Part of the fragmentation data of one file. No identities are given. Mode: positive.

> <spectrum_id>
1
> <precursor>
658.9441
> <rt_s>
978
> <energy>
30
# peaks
215.1368|100%
655.5422|99%
655.7425|86%
630.8035|66%
587.2873|65%
655.9431|62%
655.3418|60%
129.0996|56%
86.0936|50%
101.0682|40%
631.3049|39%
197.1261|39%
587.7886|37%
324.6642|37%

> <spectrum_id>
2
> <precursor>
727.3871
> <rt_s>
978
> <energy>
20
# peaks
727.3871|100%
536.7552|75%
537.2569|39%
554.8261|31%
555.3275|17%
459.7179|15%
537.7579|11%
498.2835|8%
631.8637|7%
555.8293|6%
254.1471|6%
460.2184|6%
632.3651|5%
540.8288|5%

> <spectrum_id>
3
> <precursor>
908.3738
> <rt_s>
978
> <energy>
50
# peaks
162.0507|100%
213.0252|36%
345.0785|25%
219.0723|25%
159.0147|25%
230.0518|23%
173.0304|22%
444.1463|20%
333.1152|19%
129.9880|17%
62.9823|15%
276.0935|15%
287.0727|14%
394.1720|13%

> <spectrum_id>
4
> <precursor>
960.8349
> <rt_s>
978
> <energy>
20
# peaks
960.8345|100%
873.7910|18%
873.4565|12%
263.1359|12%
874.1238|9%
80.9440|7%
400.1961|6%
134.9991|6%
874.4576|6%
132.9833|4%
955.1653|3%
864.9780|3%
632.8736|3%
110.0675|3%

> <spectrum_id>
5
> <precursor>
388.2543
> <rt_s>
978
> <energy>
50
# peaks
89.0583|100%
149.0222|63%
84.9582|16%
80.9464|15%
138.9934|13%
56.9633|12%
280.8130|9%
265.8475|7%
133.0844|7%
192.9096|7%
310.8461|7%
282.8503|6%
87.0424|6%
150.0251|6%

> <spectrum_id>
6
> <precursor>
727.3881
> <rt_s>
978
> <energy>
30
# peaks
70.0618|100%
459.7178|75%
155.0786|60%
536.7551|45%
86.0932|35%
460.2192|34%
254.1474|34%
510.2292|31%
498.2836|31%
110.0682|25%
537.2565|23%
540.8290|20%
379.6747|17%
127.0835|14%

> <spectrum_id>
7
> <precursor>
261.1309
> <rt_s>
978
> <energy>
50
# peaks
84.9597|100%
129.9024|62%
56.9648|48%
111.8918|40%
147.9130|36%
93.0573|28%
165.9235|15%
102.9701|13%
261.1307|12%
135.0326|9%
55.9342|9%
106.0649|8%
175.9076|8%
143.8816|7%

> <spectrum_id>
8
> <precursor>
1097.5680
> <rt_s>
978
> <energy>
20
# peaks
1097.5676|100%
246.1515|21%
80.9425|4%
1091.8976|3%
1092.5686|2%
175.1147|2%
1092.2354|1%

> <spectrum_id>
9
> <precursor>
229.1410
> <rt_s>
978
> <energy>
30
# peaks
229.1415|100%
56.9650|13%
84.0810|13%
72.0810|12%
67.0544|12%
70.0653|10%
109.1012|10%
57.0700|9%
184.1334|8%
86.0966|8%
55.0544|8%
110.0601|8%
84.9597|8%
105.0700|8%

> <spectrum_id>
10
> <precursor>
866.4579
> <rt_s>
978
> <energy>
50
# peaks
110.0684|100%
70.0620|83%
155.0787|17%
120.0778|15%
86.0934|15%
234.1211|13%
310.1376|13%
72.0777|10%
112.0839|9%
209.1004|8%
213.0845|7%
115.0837|7%
181.1055|7%
127.0836|6%

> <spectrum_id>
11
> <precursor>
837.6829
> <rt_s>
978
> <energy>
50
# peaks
70.0657|100%
86.0969|28%
72.0812|27%
255.1454|17%
84.0449|16%
272.1721|15%
181.0975|14%
175.1193|14%
120.0812|11%
171.1130|10%
145.0976|9%
173.0927|8%
101.0713|7%
115.0870|7%

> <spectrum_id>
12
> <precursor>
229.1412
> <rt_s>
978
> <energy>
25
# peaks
229.1412|100%
121.9728|36%
119.9752|22%
181.9509|18%
114.9716|17%
163.9403|16%
224.8985|13%
120.9750|11%
165.9626|11%
182.9525|10%
164.9422|9%
91.9557|9%
113.9638|9%
166.0003|8%

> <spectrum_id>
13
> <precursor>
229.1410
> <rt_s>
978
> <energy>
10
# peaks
229.1411|100%
166.0001|1%
187.9590|1%
187.9853|1%

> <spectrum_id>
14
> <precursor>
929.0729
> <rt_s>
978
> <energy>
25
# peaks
929.0743|100%
877.0483|19%
263.1383|17%
849.4384|15%
876.6464|15%
871.2495|12%
876.8469|12%
877.2523|11%
110.0712|11%
925.8705|11%
877.4485|11%
925.6681|9%
926.0710|9%
849.2335|8%

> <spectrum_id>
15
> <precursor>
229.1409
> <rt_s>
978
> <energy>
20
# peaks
229.1412|100%
184.1330|2%
207.0243|2%
109.1012|2%
86.0965|1%
115.9641|1%
113.1073|1%
70.0652|1%
156.1381|1%
72.0808|1%
189.0070|1%
166.0004|1%
219.0177|1%
212.1284|1%

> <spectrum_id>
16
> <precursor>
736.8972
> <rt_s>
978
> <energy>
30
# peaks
86.0968|100%
129.1025|93%
132.1021|33%
84.0811|27%
110.0717|25%
247.1291|25%
201.1234|9%
605.8439|9%
102.0552|8%
725.4315|7%
548.3305|7%
70.0653|7%
169.0974|7%
157.1339|6%

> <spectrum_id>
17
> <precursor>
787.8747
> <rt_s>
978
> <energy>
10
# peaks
645.3087|100%
746.3568|38%
449.1879|32%
249.1083|27%
646.3125|21%
378.1508|18%
459.2083|18%
588.2500|16%
787.8730|16%
747.3589|13%
231.0975|8%
330.1658|6%
716.3093|6%
526.2505|5%

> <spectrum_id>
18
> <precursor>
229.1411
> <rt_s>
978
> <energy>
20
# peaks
229.1412|100%
166.0001|2%
115.9639|2%
206.9285|1%
133.9744|1%
224.9395|1%
121.9725|1%
84.9595|1%
182.9263|1%
164.9156|1%
165.9625|1%
147.9896|1%
119.9750|1%
163.9401|1%

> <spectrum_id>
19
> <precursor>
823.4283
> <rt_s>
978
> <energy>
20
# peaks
823.4287|100%
246.1553|6%
324.6654|5%
819.4248|3%
389.1870|2%
819.6755|2%
215.1388|1%
819.9251|1%
819.1748|1%

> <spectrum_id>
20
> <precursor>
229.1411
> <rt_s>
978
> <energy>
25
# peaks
229.1413|100%
84.9594|3%
115.9639|3%
121.9725|3%
166.0001|2%
133.9743|2%
88.9523|2%
119.9749|2%
182.9263|2%
56.9645|1%
224.9394|1%
164.9157|1%
134.0122|1%
72.0804|1%

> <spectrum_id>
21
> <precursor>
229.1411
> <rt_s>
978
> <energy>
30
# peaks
229.1415|100%
84.9594|13%
56.9645|10%
88.9523|8%
115.9638|8%
121.9725|8%
119.9749|6%
133.9743|5%
72.0805|5%
134.0123|5%
182.9263|5%
91.0540|4%
164.9155|4%
57.0696|4%

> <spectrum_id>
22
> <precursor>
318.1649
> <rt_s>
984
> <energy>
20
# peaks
318.1648|100%
253.9892|1%
230.9729|1%
276.9543|1%
248.9834|1%
155.0698|1%

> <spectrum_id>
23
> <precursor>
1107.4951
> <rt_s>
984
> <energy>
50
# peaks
120.0807|100%
86.0963|26%
102.0549|23%
84.0443|23%
141.0657|18%
187.0712|17%
227.1390|16%
159.0763|15%
169.0607|14%
132.0807|10%
72.0807|9%
261.1232|9%
88.0392|9%
127.0501|9%

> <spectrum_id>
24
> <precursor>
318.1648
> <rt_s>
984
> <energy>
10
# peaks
318.1648|100%
253.9890|1%
271.9995|1%

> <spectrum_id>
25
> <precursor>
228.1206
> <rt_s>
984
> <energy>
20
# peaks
228.1208|100%
163.9403|6%
206.0114|2%
205.0185|2%
204.9331|2%
114.9714|1%
186.9226|1%
186.9562|1%
144.9920|1%
181.9508|1%
109.1010|1%
163.0026|1%
163.9651|1%
119.9751|1%

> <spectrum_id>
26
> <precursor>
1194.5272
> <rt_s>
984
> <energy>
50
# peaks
120.0809|100%
102.0551|35%
84.0446|29%
86.0966|27%
187.0715|22%
169.0609|17%
145.0609|14%
88.0395|14%
141.0659|13%
127.0503|12%
159.0765|11%
219.1130|11%
185.1286|11%
235.1079|10%

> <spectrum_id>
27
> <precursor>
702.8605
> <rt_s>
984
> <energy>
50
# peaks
70.0654|100%
84.0446|99%
86.0966|79%
213.0872|70%
84.0810|63%
110.0715|59%
102.0552|52%
166.0534|50%
74.0239|39%
215.1392|37%
101.0711|36%
129.1024|27%
197.1287|25%
183.1494|25%

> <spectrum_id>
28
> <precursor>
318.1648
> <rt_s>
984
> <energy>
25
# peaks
318.1647|100%
230.9728|4%
248.9835|3%
155.0699|2%
276.9542|2%
253.9889|1%
294.9647|1%
271.9996|1%
295.0487|1%

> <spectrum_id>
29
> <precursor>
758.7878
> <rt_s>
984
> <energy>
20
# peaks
201.1235|100%
173.1286|67%
272.1605|47%
704.9582|17%
704.7578|17%
705.1584|12%
719.1651|11%
718.9652|10%
202.1272|9%
704.5576|9%
705.3584|7%
719.3661|7%
273.1642|6%
718.7651|6%

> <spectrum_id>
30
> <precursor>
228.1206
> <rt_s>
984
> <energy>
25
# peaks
228.1208|100%
163.9402|14%
205.0184|5%
206.0115|5%
114.9714|4%
84.9596|4%
119.9750|3%
158.9277|3%
204.9331|3%
176.9383|3%
85.0284|2%
109.1010|2%
96.9608|2%
55.9343|2%

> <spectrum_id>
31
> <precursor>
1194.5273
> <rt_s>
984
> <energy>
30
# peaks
120.0811|100%
428.1415|62%
187.0716|45%
261.1600|38%
320.1242|35%
233.1651|35%
446.1514|33%
86.0968|29%
410.1308|28%
274.1036|27%
359.1199|27%
175.1080|24%
185.1287|24%
201.0873|24%

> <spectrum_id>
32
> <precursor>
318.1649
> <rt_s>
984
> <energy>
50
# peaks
56.9642|100%
74.9303|45%
84.9592|28%
230.9728|19%
248.9834|19%
204.9329|17%
176.9380|14%
220.8832|12%
222.9435|10%
202.9537|10%
204.8884|10%
138.9942|10%
102.9697|8%
155.0698|7%

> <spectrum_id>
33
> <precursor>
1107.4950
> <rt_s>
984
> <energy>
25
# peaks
489.2304|100%
289.1507|85%
359.1196|80%
120.0809|77%
320.1241|66%
261.1599|63%
187.0715|52%
418.1932|48%
233.1650|43%
258.1086|42%
315.1300|39%
332.1970|35%
244.0929|35%
430.1566|35%

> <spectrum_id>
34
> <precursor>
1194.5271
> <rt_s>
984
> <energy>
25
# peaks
428.1414|100%
446.1515|63%
489.2306|55%
120.0810|47%
289.1508|47%
320.1241|42%
575.2097|40%
261.1599|36%
418.1936|32%
410.1308|32%
593.2204|28%
359.1197|27%
187.0714|26%
688.2939|24%

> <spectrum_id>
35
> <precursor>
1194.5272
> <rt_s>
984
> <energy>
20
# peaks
489.2305|100%
602.3145|47%
706.3043|47%
777.3412|39%
428.1414|36%
688.2935|30%
418.1933|29%
446.1517|28%
575.2093|27%
759.3311|25%
289.1508|23%
593.2201|19%
906.3840|18%
678.3098|14%

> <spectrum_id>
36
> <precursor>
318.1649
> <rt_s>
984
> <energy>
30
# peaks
318.1651|100%
248.9835|83%
230.9729|78%
276.9544|24%
155.0699|20%
294.9644|16%
56.9642|15%
204.9329|14%
253.9890|12%
276.8740|9%
222.9434|9%
251.0590|8%
271.9995|7%
212.9626|7%

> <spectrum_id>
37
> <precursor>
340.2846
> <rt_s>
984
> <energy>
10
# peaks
340.2845|100%
276.9543|1%
294.9648|1%

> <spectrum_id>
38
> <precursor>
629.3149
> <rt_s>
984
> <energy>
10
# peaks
629.3123|100%
629.0780|1%
628.6007|1%
628.8269|1%

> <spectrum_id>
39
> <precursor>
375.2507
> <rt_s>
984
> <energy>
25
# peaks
375.2504|100%
80.9465|3%
232.9273|2%
334.1582|2%
333.8516|2%
90.9751|2%
335.1660|2%
250.9379|2%
72.0792|2%
135.0015|1%
224.9383|1%
264.8723|1%
82.9434|1%
351.8257|1%

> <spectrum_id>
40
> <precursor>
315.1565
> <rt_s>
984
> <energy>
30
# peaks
315.1563|100%
293.1433|20%
89.0596|4%
232.9282|4%
271.1302|3%
250.9387|3%
240.1117|3%
277.0958|2%
262.1249|2%
218.0987|2%
196.0855|2%
233.0696|1%
133.0857|1%
249.1171|1%

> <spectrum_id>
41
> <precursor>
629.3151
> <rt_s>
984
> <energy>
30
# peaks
629.3129|100%
277.0948|4%
585.2790|3%
321.1212|2%
365.1471|2%
391.1628|1%
409.1735|1%
435.1888|1%
233.0681|1%
86.0946|1%
251.0790|1%
541.2525|1%
453.1994|1%
80.9461|1%

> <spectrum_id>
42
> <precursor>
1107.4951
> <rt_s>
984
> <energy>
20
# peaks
489.2302|100%
690.3089|36%
418.1932|27%
819.3511|24%
602.3137|24%
619.2724|23%
289.1507|19%
359.1198|15%
672.2982|13%
504.2455|13%
433.2084|11%
490.2329|10%
471.2198|10%
430.1565|10%

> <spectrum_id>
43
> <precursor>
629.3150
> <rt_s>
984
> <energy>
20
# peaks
629.3123|100%
628.6014|1%

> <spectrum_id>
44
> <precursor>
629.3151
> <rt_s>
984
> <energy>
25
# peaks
629.3126|100%
585.2790|1%
277.0944|1%
365.1474|1%
86.0945|1%
321.1208|1%

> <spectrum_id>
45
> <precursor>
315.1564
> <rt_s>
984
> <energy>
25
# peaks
315.1563|100%
293.1432|6%
232.9282|3%
89.0595|2%
250.9383|2%
268.9114|1%
250.9010|1%
133.0857|1%
214.9177|1%

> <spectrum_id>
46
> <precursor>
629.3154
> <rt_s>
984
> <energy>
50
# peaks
207.0526|100%
233.0683|81%
251.0790|68%
163.0263|60%
277.0947|51%
189.0419|28%
181.0369|21%
118.9999|14%
70.0634|13%
321.1213|12%
110.0696|11%
86.0946|11%
84.0426|11%
137.0105|11%

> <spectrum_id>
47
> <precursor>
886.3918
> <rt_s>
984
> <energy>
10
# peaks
886.3907|100%

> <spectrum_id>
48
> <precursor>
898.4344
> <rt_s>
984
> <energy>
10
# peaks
898.4332|100%
351.1336|4%
585.2329|2%
698.3178|2%
695.3424|1%
498.2015|1%

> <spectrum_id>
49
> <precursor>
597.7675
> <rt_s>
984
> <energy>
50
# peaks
72.0807|100%
120.0807|62%
118.0862|48%
129.1022|45%
102.0549|36%
175.1076|29%
86.0964|24%
84.0443|21%
187.0712|18%
169.0607|18%
115.0502|15%
145.0607|13%
87.0552|10%
127.0501|10%

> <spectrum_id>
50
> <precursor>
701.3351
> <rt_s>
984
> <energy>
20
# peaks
259.0926|100%
441.1978|84%
294.1449|51%
312.1554|48%
243.1340|42%
229.1184|39%
570.2405|34%
358.1609|34%
261.1446|29%
372.1766|27%
72.0811|23%
132.1021|22%
390.1871|19%
266.1501|14%

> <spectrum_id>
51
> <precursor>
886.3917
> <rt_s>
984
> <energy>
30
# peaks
886.3908|100%
787.3228|87%
771.3642|70%
672.2962|38%
598.2481|26%
311.1325|21%
570.2532|16%
788.3259|15%
772.3672|12%
483.2212|9%
511.2120|7%
624.2960|6%
440.1749|6%
455.2262|6%

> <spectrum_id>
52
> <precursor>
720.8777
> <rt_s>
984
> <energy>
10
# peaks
721.1277|100%
720.8777|65%
720.5195|1%
720.6865|1%

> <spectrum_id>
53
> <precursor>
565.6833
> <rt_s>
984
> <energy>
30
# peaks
120.0805|100%
432.1216|64%
72.0805|39%
375.1098|21%
70.0285|15%
317.0949|14%
240.1343|13%
166.0860|11%
492.1495|11%
359.0892|11%
301.0739|10%
223.1074|7%
121.0836|7%
159.0760|7%

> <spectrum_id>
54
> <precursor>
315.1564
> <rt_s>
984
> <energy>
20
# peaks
315.1563|100%
232.9282|3%
250.9387|2%
89.0598|1%
250.9010|1%
293.1431|1%
268.9116|1%
214.9177|1%
133.0859|1%
286.9641|1%

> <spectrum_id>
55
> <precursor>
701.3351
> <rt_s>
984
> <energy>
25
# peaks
259.0927|100%
72.0812|95%
294.1450|84%
229.1185|74%
243.1341|72%
312.1555|58%
441.1979|51%
132.1022|48%
102.0553|34%
241.0821|33%
266.1501|30%
358.1609|28%
372.1767|20%
284.1607|19%

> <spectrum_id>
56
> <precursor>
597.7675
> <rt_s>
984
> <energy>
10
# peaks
289.1505|100%
489.2300|79%
418.1930|65%
597.7671|35%
175.1076|29%
118.0863|26%
446.1514|20%
490.2332|14%
232.1291|11%
72.0808|10%
419.1962|10%
593.2200|9%
290.1540|9%
588.7621|9%

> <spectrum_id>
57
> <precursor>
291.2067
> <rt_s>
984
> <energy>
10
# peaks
291.2073|100%
148.3972|1%
148.3782|1%

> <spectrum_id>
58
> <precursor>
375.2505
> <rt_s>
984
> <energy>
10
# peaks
375.2503|100%
334.1584|2%
289.9502|2%
335.1649|1%
352.8580|1%
334.8720|1%
334.9483|1%
370.8683|1%
245.9234|1%
333.9524|1%
333.9129|1%
135.0013|1%
352.9220|1%
346.9579|1%

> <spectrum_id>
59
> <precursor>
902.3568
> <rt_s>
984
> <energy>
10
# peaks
902.3559|100%
884.3470|1%

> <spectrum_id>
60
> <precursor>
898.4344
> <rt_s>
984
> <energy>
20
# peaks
351.1333|100%
585.2338|33%
498.2013|32%
898.4330|23%
698.3174|20%
276.1015|15%
530.2977|15%
382.1433|15%
695.3429|14%
510.2013|13%
677.3324|12%
204.0981|12%
334.1068|11%
295.1113|10%

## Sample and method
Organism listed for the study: Homo sapiens
Dataset: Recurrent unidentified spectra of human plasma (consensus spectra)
